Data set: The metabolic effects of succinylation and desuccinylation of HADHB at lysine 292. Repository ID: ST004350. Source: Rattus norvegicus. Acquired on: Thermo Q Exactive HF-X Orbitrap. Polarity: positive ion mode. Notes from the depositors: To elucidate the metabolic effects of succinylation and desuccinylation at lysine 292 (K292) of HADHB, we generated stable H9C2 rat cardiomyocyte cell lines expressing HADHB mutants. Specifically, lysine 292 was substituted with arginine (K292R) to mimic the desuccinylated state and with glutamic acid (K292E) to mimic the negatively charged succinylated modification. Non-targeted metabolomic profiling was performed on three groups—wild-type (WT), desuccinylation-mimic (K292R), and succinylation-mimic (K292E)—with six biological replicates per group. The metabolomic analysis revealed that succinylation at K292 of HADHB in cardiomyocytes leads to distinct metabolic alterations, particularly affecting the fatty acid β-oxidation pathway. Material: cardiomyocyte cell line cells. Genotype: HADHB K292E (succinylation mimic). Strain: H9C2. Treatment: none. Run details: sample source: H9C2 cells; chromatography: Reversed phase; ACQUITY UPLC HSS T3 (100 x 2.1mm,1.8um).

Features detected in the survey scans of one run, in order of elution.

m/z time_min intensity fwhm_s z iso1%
309.2836 8.97 9.5e5 8 - -
172.9561 8.98 9.7e6 38 - -
90.0088 8.98 5.8e6 5 - -
549.9666 8.98 1.8e6 24 - -
146.0192 9.00 5.8e6 47 - -
196.9798 9.00 1.5e6 7 - -
238.0275 9.01 8.5e6 36 - -
364.4796 9.01 5.2e6 20 2 28
110.0133 9.01 5.1e6 20 - -
129.9923 9.01 1.3e6 27 - -
213.9828 9.02 9.1e6 26 - -
138.4948 9.02 6.6e6 23 - -
174.9533 9.02 3.0e6 42 - -
199.9753 9.02 2.6e6 16 - -
235.9589 9.02 2.1e6 21 - -
93.6023 9.02 1.4e6 14 - -
346.9175 9.02 9.7e5 18 - -
102.1153 9.04 3.6e6 8 - -
181.9777 9.04 3.2e6 41 - -
933.3456 9.04 1.9e6 10 - -
129.4916 9.04 1.4e6 20 - -
160.0105 9.04 1.3e6 10 - -
150.0565 9.05 3.2e6 25 - -
202.0158 9.05 2.3e6 23 - -
99.0143 9.06 7.1e6 33 - -
112.1122 9.06 2.7e6 47 - -
126.5346 9.06 1.7e6 14 - -
186.1181 9.06 1.2e6 14 - -
107.5176 9.06 1.2e6 15 - -
440.0867 9.06 1.1e6 13 - -
169.9769 9.07 8.5e6 44 - -
153.0110 9.07 8.4e6 46 - -
119.5232 9.08 3.2e6 25 - -
119.0254 9.08 1.9e6 22 - -
357.9320 9.08 1.2e6 11 - -
110.0274 9.10 6.2e6 16 - -
370.9627 9.10 3.5e6 26 - -
77.9993 9.10 2.9e6 35 - -
208.0696 9.10 2.1e6 25 - -
110.0346 9.10 1.7e6 16 - -
125.0353 9.10 1.0e6 19 - -
115.0697 9.10 9.1e5 17 - -
88.5096 9.11 7.9e6 29 - -
110.0114 9.11 5.6e6 19 - -
145.0349 9.11 5.1e6 35 - -
252.9669 9.11 1.4e6 24 - -
297.9261 9.11 1.2e6 21 - -
313.9630 9.11 1.1e6 4 - -
114.5254 9.12 3.5e6 27 - -
329.9352 9.12 2.7e6 25 - -
110.0085 9.12 2.1e6 9 - -
122.0251 9.12 1.4e6 22 - -
187.0649 9.12 1.1e6 5 - -
117.0249 9.12 9.2e5 8 - -
105.5203 9.13 4.5e6 29 - -
95.0608 9.13 1.0e6 19 - -
106.0502 9.13 9.2e5 7 - -
239.0301 9.13 8.9e5 22 - -
137.0373 9.15 1.3e6 17 - -
102.0382 9.15 1.0e6 11 - -
98.9808 9.15 9.4e5 15 - -
206.0405 9.16 4.8e6 56 - -
125.5297 9.16 2.8e6 39 - -
334.8821 9.16 1.2e6 6 - -
408.9181 9.16 1.1e6 20 - -
397.3356 9.16 9.3e5 15 - -
97.5147 9.17 6.8e6 35 - -
610.1793 9.17 2.2e6 4 - -
308.0904 9.17 9.8e5 10 - -
378.9576 9.18 1.3e6 19 - -
151.0612 9.18 9.0e5 5 - -
167.9983 9.20 5.1e6 37 - -
137.9879 9.20 2.2e6 25 - -
118.0653 9.20 2.0e6 23 - -
238.9525 9.20 1.2e6 11 - -
233.9592 9.20 1.0e6 20 - -
141.0141 9.20 9.6e5 31 - -
332.9336 9.21 2.1e6 36 - -
181.1221 9.21 8.9e5 10 - -
215.0113 9.22 8.3e6 44 - -
185.0501 9.22 2.2e6 14 - -
239.0111 9.22 1.0e6 38 - -
160.0102 9.22 1.0e6 7 - -
112.0228 9.22 1.0e6 7 - -
106.0656 9.22 9.7e5 29 - -
84.0813 9.23 9.4e6 29 - -
187.0166 9.25 2.1e6 33 - -
232.9613 9.25 1.5e6 32 - -
141.9590 9.25 1.2e6 14 - -
270.9335 9.25 1.0e6 29 - -
294.9775 9.26 2.2e6 41 - -
83.0643 9.26 1.8e6 5 - -
201.0883 9.26 1.0e6 11 - -
143.0396 9.27 2.0e6 34 - -
610.1861 9.27 1.9e6 18 - -
85.0892 9.27 1.4e6 14 - -
129.5430 9.27 9.7e5 5 - -
309.2826 9.28 9.7e5 44 - -
115.5221 9.30 3.2e6 15 - -
140.5225 9.30 1.1e6 35 - -
202.9696 9.30 9.5e5 11 - -
80.0501 9.31 9.9e6 14 - -
89.0601 9.31 2.4e6 19 - -
112.0758 9.31 1.0e6 16 - -
202.9939 9.31 8.8e5 7 - -
224.0913 9.33 8.9e5 11 - -
127.0339 9.35 1.2e6 23 - -
82.0228 9.36 9.1e5 17 - -
227.0600 9.37 2.8e6 22 - -
253.9630 9.37 9.2e5 37 - -
165.9943 9.40 3.1e6 35 - -
111.5411 9.42 1.2e6 16 - -
238.9522 9.43 1.0e6 31 - -
166.0231 9.45 9.1e5 10 - -
84.0812 9.51 1.0e7 15 - -
83.0668 9.52 9.5e5 19 - -
80.0500 9.57 9.8e6 7 - -
197.0216 9.59 1.7e6 36 - -
84.0812 9.61 1.1e7 6 - -
197.0172 9.67 1.6e6 5 - -
168.1234 9.69 8.9e5 20 - -
81.5212 9.72 8.3e6 26 - -
76.0649 9.79 9.3e5 20 - -
91.0546 9.89 2.2e6 37 - -
80.0500 9.96 1.1e7 19 - -
